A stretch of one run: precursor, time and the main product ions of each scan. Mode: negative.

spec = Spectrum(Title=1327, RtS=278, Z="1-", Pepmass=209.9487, mz=np.array([61.987, 164.963, 209.948]), y=np.array([999, 12, 329]))

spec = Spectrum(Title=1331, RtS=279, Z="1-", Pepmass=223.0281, mz=np.array([59.012, 61.987, 74.989, 93.000, 149.008, 167.867, 173.822, 194.980, 206.996, 223.028]), y=np.array([11, 13, 33, 37, 33, 5, 5, 8, 28, 999]))

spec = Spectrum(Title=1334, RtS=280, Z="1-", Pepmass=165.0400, mz=np.array([74.989, 79.956, 91.021, 93.000, 149.008, 150.008, 165.040]), y=np.array([48, 14, 37, 63, 999, 18, 140]))

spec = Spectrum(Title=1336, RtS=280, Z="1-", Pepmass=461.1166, mz=np.array([82.027, 89.041, 144.997, 264.985, 281.016, 282.996, 301.150, 338.122, 339.004, 355.035, 357.015, 371.066, 445.085, 461.119]), y=np.array([22, 930, 24, 61, 297, 87, 22, 21, 135, 68, 34, 999, 77, 38]))

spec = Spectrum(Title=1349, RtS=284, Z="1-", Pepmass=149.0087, mz=np.array([65.925, 74.990, 93.000, 149.008]), y=np.array([31, 45, 70, 999]))

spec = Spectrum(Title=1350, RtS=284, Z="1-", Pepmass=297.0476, mz=np.array([50.913, 56.913, 60.937, 72.033, 76.017, 82.082, 105.052, 149.009, 164.124, 264.984, 297.048]), y=np.array([131, 118, 144, 163, 122, 133, 161, 578, 180, 257, 999]))

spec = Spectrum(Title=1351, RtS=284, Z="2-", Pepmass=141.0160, mz=np.array([59.012, 99.005]), y=np.array([999, 18]))

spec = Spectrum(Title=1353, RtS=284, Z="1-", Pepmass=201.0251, mz=np.array([59.012, 157.035, 159.014, 201.025]), y=np.array([999, 50, 64, 123]))

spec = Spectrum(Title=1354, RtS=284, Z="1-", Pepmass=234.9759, mz=np.array([59.012, 80.046, 124.092, 131.971, 148.937, 166.133, 175.961, 207.953]), y=np.array([999, 23, 27, 28, 30, 30, 34, 29]))

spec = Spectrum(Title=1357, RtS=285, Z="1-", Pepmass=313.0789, mz=np.array([74.989, 91.021, 93.000, 131.931, 161.163, 223.028, 246.162, 257.955, 286.294, 304.822]), y=np.array([112, 999, 182, 22, 23, 55, 21, 24, 21, 24]))

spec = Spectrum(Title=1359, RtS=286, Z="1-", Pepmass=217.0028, mz=np.array([52.943, 59.012, 85.107, 174.992, 217.003]), y=np.array([55, 999, 62, 427, 227]))

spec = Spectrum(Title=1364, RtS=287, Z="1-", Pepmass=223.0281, mz=np.array([59.012, 74.989, 93.000, 149.009, 206.996, 223.028]), y=np.array([10, 40, 40, 37, 23, 999]))

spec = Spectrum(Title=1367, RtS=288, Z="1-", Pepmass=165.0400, mz=np.array([74.989, 91.021, 93.000, 149.008, 150.008, 165.040]), y=np.array([50, 38, 75, 999, 17, 162]))

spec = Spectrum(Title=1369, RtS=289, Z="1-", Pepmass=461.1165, mz=np.array([89.041, 223.027, 264.984, 281.015, 282.996, 299.026, 339.003, 355.034, 357.016, 371.066, 375.029, 445.082, 454.925, 461.118]), y=np.array([839, 29, 37, 258, 45, 36, 150, 81, 43, 999, 21, 108, 16, 35]))

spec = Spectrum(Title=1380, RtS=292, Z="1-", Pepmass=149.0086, mz=np.array([63.921, 74.989, 79.057, 93.000, 111.145, 131.061, 149.008]), y=np.array([36, 58, 32, 43, 34, 47, 999]))

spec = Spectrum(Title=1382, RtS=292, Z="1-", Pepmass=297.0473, mz=np.array([53.908, 62.969, 84.000, 149.009, 168.950, 201.759, 264.984, 281.016, 297.047]), y=np.array([141, 150, 167, 613, 192, 186, 323, 253, 999]))

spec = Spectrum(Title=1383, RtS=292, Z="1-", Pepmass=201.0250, mz=np.array([59.012, 60.016, 73.960, 84.054, 99.924, 157.035, 158.892, 159.014, 159.893, 173.212, 182.173, 201.024]), y=np.array([999, 23, 24, 26, 42, 39, 95, 46, 50, 25, 27, 131]))

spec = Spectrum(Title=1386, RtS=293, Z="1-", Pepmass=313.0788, mz=np.array([74.989, 91.021, 93.000, 121.977, 223.029, 246.165, 297.047]), y=np.array([109, 999, 156, 25, 45, 30, 42]))

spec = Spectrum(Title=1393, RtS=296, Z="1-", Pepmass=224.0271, mz=np.array([74.989, 119.951, 163.202, 178.087, 224.028]), y=np.array([32, 24, 22, 23, 999]))

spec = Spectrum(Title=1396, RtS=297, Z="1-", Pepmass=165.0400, mz=np.array([74.989, 91.021, 93.000, 149.008, 150.008, 165.040]), y=np.array([51, 39, 63, 999, 14, 155]))

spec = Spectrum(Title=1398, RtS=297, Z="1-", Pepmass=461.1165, mz=np.array([89.041, 104.889, 107.077, 124.134, 225.008, 264.984, 281.016, 282.994, 339.003, 355.035, 356.906, 357.014, 371.066, 393.684, 445.085, 461.116]), y=np.array([912, 26, 29, 29, 31, 46, 312, 49, 125, 58, 29, 58, 999, 33, 113, 39]))

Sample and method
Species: Homo sapiens
MS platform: Thermo Scientific Q Exactive Orbitrap
This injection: method: lipidomics negative mode; time: 12 months after transplantation; treatment: intracerebroventricular transplantation of allogeneic neural stem cells; material: cerebrospinal fluid; clinical group: secondary progressive multiple sclerosis; time group: FU12
Data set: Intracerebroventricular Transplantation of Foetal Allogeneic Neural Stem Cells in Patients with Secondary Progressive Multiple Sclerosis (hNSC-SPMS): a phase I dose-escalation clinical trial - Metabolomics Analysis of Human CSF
